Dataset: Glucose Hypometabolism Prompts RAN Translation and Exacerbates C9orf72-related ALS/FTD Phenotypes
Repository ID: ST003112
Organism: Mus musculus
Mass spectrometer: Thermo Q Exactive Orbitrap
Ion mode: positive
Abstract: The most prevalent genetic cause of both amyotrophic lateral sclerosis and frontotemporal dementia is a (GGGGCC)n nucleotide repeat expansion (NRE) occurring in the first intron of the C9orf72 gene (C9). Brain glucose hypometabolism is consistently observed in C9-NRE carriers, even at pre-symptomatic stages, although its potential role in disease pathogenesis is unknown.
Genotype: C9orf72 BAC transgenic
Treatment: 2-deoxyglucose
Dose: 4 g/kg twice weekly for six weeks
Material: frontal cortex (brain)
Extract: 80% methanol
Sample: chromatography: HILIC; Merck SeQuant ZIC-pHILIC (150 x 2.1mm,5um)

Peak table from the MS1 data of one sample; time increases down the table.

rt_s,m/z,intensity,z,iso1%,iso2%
167,183.149,5.8e4,-,-,-
167,186.221,4.9e4,-,-,-
167,290.247,4.0e4,-,-,-
167,314.231,3.2e4,-,-,-
167,214.216,2.8e4,-,-,-
167,281.105,2.6e4,-,-,-
167,175.107,2.5e4,-,-,-
169,228.137,1.9e5,1,19,-
169,139.086,6.2e4,-,-,-
169,168.113,5.4e4,-,-,-
169,377.315,5.1e4,-,-,-
169,296.134,3.7e4,-,-,-
169,182.081,2.8e4,-,-,-
170,279.169,8.6e4,-,-,-
170,110.060,8.5e4,-,-,-
170,376.188,5.2e4,-,-,-
170,245.221,5.2e4,-,-,-
170,173.128,4.4e4,-,-,-
170,227.174,4.2e4,-,-,-
170,212.200,3.2e4,-,-,-
171,226.179,3.0e5,-,-,-
171,183.076,2.1e5,-,-,-
171,305.152,1.8e5,-,-,-
171,266.172,1.6e5,-,-,-
171,288.216,1.1e5,-,-,-
171,200.200,9.8e4,-,-,-
171,134.081,9.7e4,-,-,-
171,172.205,5.7e4,-,-,-
171,232.205,5.4e4,-,-,-
171,360.273,3.2e4,-,-,-
171,300.216,3.1e4,-,-,-
171,377.228,3.0e4,-,-,-
171,388.268,2.5e4,-,-,-
173,278.247,1.6e5,1,22,-
173,111.091,1.5e5,-,-,-
173,220.205,1.4e5,1,16,-
173,165.102,1.2e5,-,-,-
173,245.185,1.1e5,-,-,-
173,169.133,1.0e5,-,-,-
173,112.075,1.0e5,-,-,-
173,516.297,1.0e5,-,-,-
173,89.059,7.8e4,-,-,-
173,133.085,6.3e4,-,-,-
173,538.279,6.2e4,-,-,-
173,252.158,5.8e4,-,-,-
173,322.273,5.7e4,-,-,-
173,353.231,4.8e4,-,-,-
173,226.216,4.7e4,-,-,-
173,198.185,4.4e4,-,-,-
173,258.205,3.4e4,-,-,-
173,202.143,3.1e4,-,-,-
173,306.241,2.9e4,-,-,-
173,320.257,2.9e4,-,-,-
173,208.205,2.8e4,-,-,-
173,161.070,2.7e4,-,-,-
173,335.220,2.7e4,-,-,-
174,308.257,2.7e5,1,22,-
174,323.108,2.2e5,-,-,-
174,323.224,1.1e5,-,-,-
174,230.174,9.9e4,-,-,-
174,262.215,6.1e4,-,-,-
174,480.276,6.1e4,-,-,-
174,342.237,5.8e4,-,-,-
174,345.090,5.5e4,-,-,-
174,248.200,5.5e4,-,-,-
174,274.200,5.0e4,-,-,-
174,131.081,4.8e4,-,-,-
174,184.169,4.5e4,-,-,-
174,498.287,4.5e4,-,-,-
174,248.163,4.4e4,-,-,-
174,150.058,4.3e4,-,-,-
174,218.189,3.7e4,-,-,-
174,154.086,3.6e4,-,-,-
174,332.242,3.6e4,-,-,-
175,294.242,7.5e4,-,-,-
175,212.164,4.1e4,-,-,-
175,239.138,3.7e4,-,-,-
175,574.231,3.3e4,-,-,-
175,206.138,2.6e4,-,-,-
175,115.123,2.4e4,-,-,-
181,234.184,3.9e4,-,-,-
182,184.107,2.7e4,-,-,-
182,122.547,2.4e4,-,-,-
183,155.117,2.4e5,1,10,-
183,231.169,3.6e4,-,-,-
185,206.190,3.1e5,1,16,-
187,261.188,2.3e4,-,-,-
189,298.096,3.0e5,1,14,-
190,90.091,6.5e4,-,-,-
190,167.117,2.6e4,-,-,-
191,83.063,3.8e4,-,-,-
191,168.945,2.6e4,-,-,-
192,144.101,6.6e4,-,-,-
194,260.185,1.2e5,-,-,-
195,123.050,1.5e5,-,-,-
195,86.096,1.3e5,-,-,-
195,123.047,8.2e4,-,-,-
195,112.112,7.0e4,-,-,-
195,211.126,4.9e4,-,-,-
196,108.068,1.0e5,-,-,-
196,220.169,8.1e4,-,-,-
197,184.060,2.1e5,1,13,-
197,123.062,7.6e4,-,-,-
197,278.210,4.0e4,-,-,-
199,219.174,2.9e5,1,18,-
199,123.050,2.3e5,-,-,-
199,123.044,3.6e4,-,-,-
199,123.068,3.6e4,-,-,-
199,276.026,3.5e4,-,-,-
199,131.118,3.3e4,-,-,-
200,97.076,2.3e5,-,-,-
200,96.063,5.4e4,-,-,-
200,123.039,3.0e4,-,-,-
200,199.990,2.8e4,-,-,-
200,79.021,2.7e4,-,-,-
200,168.101,2.6e4,-,-,-
200,211.118,2.5e4,-,-,-
200,271.165,2.4e4,-,-,-
201,88.112,3.2e4,-,-,-
201,166.049,2.9e4,-,-,-
201,123.019,2.8e4,-,-,-
201,257.148,2.6e4,-,-,-
201,420.330,2.5e4,-,-,-
201,230.230,2.5e4,-,-,-
202,120.065,9.4e4,-,-,-
202,159.112,8.0e4,-,-,-
204,234.161,3.4e4,-,-,-
204,187.180,3.2e4,-,-,-
206,120.065,8.6e4,-,-,-
206,155.053,5.9e4,-,-,-
206,151.086,5.5e4,-,-,-
206,281.229,4.7e4,-,-,-
206,158.190,2.7e4,-,-,-
207,119.060,1.2e5,-,-,-
207,80.049,9.7e4,-,-,-
207,79.041,5.1e4,-,-,-
207,225.195,2.7e4,-,-,-
207,158.081,2.7e4,-,-,-
207,200.237,2.6e4,-,-,-
209,161.091,3.0e5,1,7,-
209,115.050,3.3e4,-,-,-
209,147.055,3.0e4,-,-,-
209,136.039,2.6e4,-,-,-
209,321.165,2.5e4,-,-,-
210,280.226,2.2e5,-,-,-
210,215.157,2.1e5,1,18,-
210,236.200,1.5e5,1,17,-
210,144.065,1.0e5,-,-,-
210,144.174,7.2e4,-,-,-
210,328.222,3.8e4,-,-,-
210,113.107,3.6e4,-,-,-
210,264.195,3.6e4,-,-,-
211,192.174,1.1e5,-,-,-
211,230.247,4.0e4,-,-,-
212,123.050,3.3e5,-,-,-
212,100.112,5.1e4,-,-,-
212,185.091,3.6e4,-,-,-
212,134.060,2.3e4,-,-,-
214,175.047,5.8e4,-,-,-
214,129.065,5.0e4,-,-,-
214,98.060,2.3e4,-,-,-
215,146.980,2.6e5,-,-,-
215,177.065,1.0e5,-,-,-
215,297.101,5.6e4,-,-,-
215,241.203,2.9e4,-,-,-
216,154.049,1.2e5,-,-,-
216,143.081,4.4e4,-,-,-
216,150.077,4.1e4,-,-,-
216,133.105,4.0e4,-,-,-
216,157.097,3.6e4,-,-,-
216,194.190,2.7e4,-,-,-
216,132.065,2.5e4,-,-,-
218,150.058,1.5e5,-,-,-
218,206.153,5.1e4,-,-,-
218,143.117,3.6e4,-,-,-
218,162.112,3.2e4,-,-,-
219,133.072,3.7e4,-,-,-
219,188.164,3.6e4,-,-,-
220,137.070,6.8e4,-,-,-
220,150.127,4.2e4,-,-,-
220,127.050,3.7e4,-,-,-
222,167.092,1.6e5,-,-,-
223,186.185,7.1e4,-,-,-
224,147.076,1.7e5,-,-,-
224,133.076,5.1e4,-,-,-
224,169.097,4.1e4,-,-,-
226,141.102,1.6e5,-,-,-
226,178.158,9.9e4,1,18,-
226,154.097,6.8e4,-,-,-
227,127.086,2.0e5,-,-,-
227,224.127,2.6e4,-,-,-
228,148.096,1.6e5,-,-,-
228,170.092,1.0e5,-,-,-
228,86.023,3.1e4,-,-,-
231,126.127,3.5e5,1,10,-
231,282.118,2.4e4,-,-,-
232,640.737,2.4e4,-,-,-
234,266.210,2.3e5,1,17,-
234,126.066,3.9e4,-,-,-
236,140.070,4.5e4,-,-,-
